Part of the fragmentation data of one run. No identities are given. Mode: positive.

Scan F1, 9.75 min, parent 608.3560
strong [> 30 %]: 608.372.

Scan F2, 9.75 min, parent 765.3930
strong [> 30 %]: 405.185; 725.363. medium [5–30 %]: 156.949; 212.063; 226.152; 255.165; 289.108; 290.105; 293.174; 583.294; 586.723; 586.875; 592.834; 601.504; 601.816; 616.331; 617.984; 622.830; 642.246; 651.353; 669.305; 671.360; 687.298; 705.406; 724.431; 726.345; 729.437; 765.391.

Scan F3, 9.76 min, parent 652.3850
strong [> 30 %]: 652.398.

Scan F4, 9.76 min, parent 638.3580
strong [> 30 %]: 89.061; 125.109; 133.093; 221.140; 329.176; 398.204; 594.356; 616.345; 616.368; 616.853. medium [5–30 %]: 117.094; 135.085; 155.101; 263.139; 306.190; 365.311; 439.383; 442.653; 466.070; 504.920; 538.366; 558.111; 559.378; 594.342; 609.381; 610.887; 616.874; 617.374.

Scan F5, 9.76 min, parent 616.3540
strong [> 30 %]: 616.361. medium [5–30 %]: 89.061; 131.077; 335.037; 594.341. weak [≤ 5 %]: 117.092; 119.082; 133.086; 174.145; 177.111; 201.100; 223.122; 229.116; 243.155; 307.162; 402.249; 412.149; 463.230; 516.268; 526.251; 540.216; 558.135; 559.087; 586.358; 586.847; 587.357; 594.434; 594.826.

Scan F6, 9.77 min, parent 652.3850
strong [> 30 %]: 652.398.

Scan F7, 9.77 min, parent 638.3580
strong [> 30 %]: 133.090; 155.101; 616.359. medium [5–30 %]: 110.111; 124.076; 171.121; 177.113; 207.103; 278.121; 365.186; 367.046; 382.707; 383.218; 400.985; 435.305; 444.310; 449.223; 476.201; 515.795; 528.254; 548.498; 569.796; 588.354; 606.818; 609.382; 615.822; 616.331; 616.447.

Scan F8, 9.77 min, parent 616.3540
strong [> 30 %]: 616.359. medium [5–30 %]: 89.058; 89.071; 116.065; 133.086; 133.095; 141.170; 155.103; 165.099; 177.115; 265.178; 273.163; 287.340; 309.135; 326.179; 333.181; 361.188; 376.202; 431.208; 448.259; 460.224; 463.232; 463.255; 495.251; 518.344; 535.338; 568.893; 598.280.

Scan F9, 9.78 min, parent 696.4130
strong [> 30 %]: 696.425. weak [≤ 5 %]: 696.371.

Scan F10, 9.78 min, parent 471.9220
strong [> 30 %]: 349.165; 371.168; 390.193; 390.219; 405.697. medium [5–30 %]: 75.045; 105.039; 137.057; 152.057; 166.086; 177.039; 206.100; 260.121; 260.166; 279.140; 301.156; 327.081; 349.144; 350.164; 350.175; 367.182; 391.193; 393.286; 399.189; 408.188; 413.232; 432.217; 462.987.

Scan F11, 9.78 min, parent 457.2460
strong [> 30 %]: 127.049; 141.076; 159.087; 180.172; 314.179; 347.183; 397.260; 399.191; 417.149; 417.177. medium [5–30 %]: 71.082; 141.049; 149.026; 157.098; 191.128; 196.071; 211.022; 259.156; 259.175; 263.152; 279.193; 319.184; 335.161; 375.096; 376.409; 398.200; 430.367; 440.337.

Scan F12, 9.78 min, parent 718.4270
strong [> 30 %]: 371.160; 548.314; 713.905.

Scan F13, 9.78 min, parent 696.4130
strong [> 30 %]: 133.088; 146.101; 492.662; 683.703; 689.367.

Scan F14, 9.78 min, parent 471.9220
strong [> 30 %]: 349.173; 390.196; 391.195; 431.243. medium [5–30 %]: 80.053; 82.951; 105.028; 126.986; 169.109; 199.072; 208.070; 232.074; 235.847; 326.224; 354.153; 388.171; 390.215; 391.212; 401.214; 405.104; 408.250; 415.152; 430.175; 430.375; 436.249; 455.275.

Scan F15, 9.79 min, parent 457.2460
strong [> 30 %]: 372.177; 417.173; 457.242. medium [5–30 %]: 111.039; 160.045; 164.931; 170.092; 184.084; 213.135; 217.128; 229.086; 275.097; 290.157; 320.187; 322.980; 333.835; 337.193; 339.333; 358.077; 359.211; 375.201; 397.342; 400.035; 400.204; 406.100; 413.732; 422.309.

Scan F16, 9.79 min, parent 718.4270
strong [> 30 %]: 177.112; 506.617; 564.592; 569.613; 610.373; 702.870.

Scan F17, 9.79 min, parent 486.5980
strong [> 30 %]: 365.139; 365.155. medium [5–30 %]: 144.079; 174.066; 306.812; 363.138; 371.157; 371.172; 442.259; 443.339; 446.285; 464.237; 464.260. weak [≤ 5 %]: 121.068; 144.069; 224.186; 225.133; 228.157; 232.156; 277.222; 303.075; 320.209; 338.101; 361.210; 426.199; 427.275; 445.245; 469.311.

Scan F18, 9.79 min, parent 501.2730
strong [> 30 %]: 210.090; 213.201. medium [5–30 %]: 98.039; 110.035; 123.083; 162.070; 163.146; 207.097; 231.056; 233.085; 247.080; 255.079; 283.241; 294.182; 317.140; 336.872; 358.116; 365.214; 380.126; 382.242; 404.683; 407.974; 456.394; 459.208; 466.298; 468.018; 468.873; 483.319.

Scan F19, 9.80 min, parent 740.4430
strong [> 30 %]: 740.448. weak [≤ 5 %]: 155.097; 184.083; 351.164; 353.208; 359.227; 363.287; 371.186; 371.429; 391.231; 395.224; 399.186; 451.238; 471.924; 509.795; 526.652; 532.388; 538.320; 546.282; 553.296; 588.201; 602.658; 611.571; 635.214; 643.231; 667.151; 667.239; 727.045.

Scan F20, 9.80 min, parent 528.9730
strong [> 30 %]: 365.139; 365.159; 366.153; 406.169; 528.969. medium [5–30 %]: 57.072; 105.040; 133.088; 214.162; 383.158; 385.262; 387.146; 406.403; 426.282; 443.152; 446.791; 487.851; 489.334; 493.305; 497.294; 500.290; 503.959.

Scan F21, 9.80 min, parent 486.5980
strong [> 30 %]: 365.150. medium [5–30 %]: 135.097; 360.731; 365.137; 365.172; 371.160; 383.172; 394.220; 423.230; 426.286; 429.248; 441.304. weak [≤ 5 %]: 87.049; 131.068; 153.129; 162.135; 198.195; 233.078; 236.164; 237.133; 262.133; 303.154; 303.204; 322.236; 360.293; 368.724; 440.298; 442.244.

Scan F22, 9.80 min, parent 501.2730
strong [> 30 %]: 123.040; 165.139; 175.084; 203.118; 210.086; 210.097; 214.107; 216.079; 237.170; 275.094; 280.138; 368.263; 373.182; 389.218; 403.284; 409.672; 437.273; 443.286; 461.154; 461.252; 469.321; 484.376. medium [5–30 %]: 100.112; 100.119; 110.042; 120.092; 137.055; 475.265.

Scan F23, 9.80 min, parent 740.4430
strong [> 30 %]: 740.453. weak [≤ 5 %]: 146.100; 183.060; 193.126; 221.142; 240.121; 249.188; 279.788; 296.209; 328.178; 367.213; 367.310; 420.200; 431.244; 472.280; 479.270; 501.266; 515.974; 528.808; 555.988; 564.398; 588.874; 642.417; 694.957; 718.723; 726.186; 733.386; 736.071.

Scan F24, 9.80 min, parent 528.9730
strong [> 30 %]: 365.145. medium [5–30 %]: 89.060; 138.141; 144.079; 214.152; 248.033; 312.308; 346.156; 366.157; 371.166; 406.165; 406.179; 412.679; 424.334; 440.118; 442.349; 456.324; 469.264; 485.279; 508.685; 509.180; 511.320; 520.266.

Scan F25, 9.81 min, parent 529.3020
strong [> 30 %]: 365.146; 366.158. medium [5–30 %]: 87.043; 133.097; 157.123; 201.120; 204.127; 243.181; 245.083; 294.160; 358.155; 366.142; 370.183; 403.769; 406.172; 425.271; 429.330; 475.298; 489.289; 497.290; 500.315; 508.294.

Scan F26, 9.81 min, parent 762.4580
strong [> 30 %]: 762.457. medium [5–30 %]: 140.112; 210.109; 234.177; 251.205; 265.118; 272.197; 305.114; 359.682; 393.231; 479.245; 512.576; 545.348; 582.342; 601.353; 629.491; 634.321; 674.355; 677.231; 677.383; 694.227; 715.807; 717.735; 721.357; 722.344; 736.423; 742.884; 745.379.

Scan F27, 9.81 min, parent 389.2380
strong [> 30 %]: 100.118; 109.100; 121.073; 123.113; 134.097; 138.098; 139.081; 141.019; 153.053; 191.111; 203.101; 207.036; 207.136; 235.172; 267.159; 297.105; 301.175; 302.180; 303.138; 305.120; 307.203; 323.184; 329.251; 331.229; 346.231; 348.239; 348.261; 349.157.

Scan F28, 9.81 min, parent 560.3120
strong [> 30 %]: 116.060; 122.096; 209.120; 211.059; 233.195; 273.101; 280.235; 286.063; 292.202; 309.189; 317.212; 320.099; 331.194; 336.232; 356.727; 376.221; 397.216; 404.327; 413.307; 475.224; 488.315; 498.340; 515.299; 518.311; 529.973; 539.266; 543.416; 550.253.

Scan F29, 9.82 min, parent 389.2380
strong [> 30 %]: 95.093; 108.085; 121.066; 123.044; 177.096; 178.114; 203.070; 273.181; 282.058; 291.252; 305.968; 326.201; 327.224; 331.230; 337.657; 345.243; 347.210; 348.253; 359.207; 359.231; 361.235; 371.263; 373.248. medium [5–30 %]: 146.058; 191.107; 302.253; 308.216; 371.151.

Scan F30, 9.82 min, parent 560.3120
strong [> 30 %]: 145.096; 237.129; 292.186; 305.116; 313.279; 315.076; 326.843; 336.222; 349.166; 356.148; 387.298; 408.321; 425.219; 426.183; 455.198; 464.749; 473.349; 474.293; 479.110; 481.488; 491.802; 499.340; 517.338; 519.040; 520.324; 521.008; 543.258; 544.319.

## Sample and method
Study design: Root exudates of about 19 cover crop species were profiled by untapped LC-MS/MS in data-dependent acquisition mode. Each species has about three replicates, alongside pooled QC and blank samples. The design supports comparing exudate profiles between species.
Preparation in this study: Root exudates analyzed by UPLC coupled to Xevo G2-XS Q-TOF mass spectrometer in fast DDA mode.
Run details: run type: pooled QC
Title: CoverCrop RootExudates LCMS/MS DDA
Keywords: cover crops
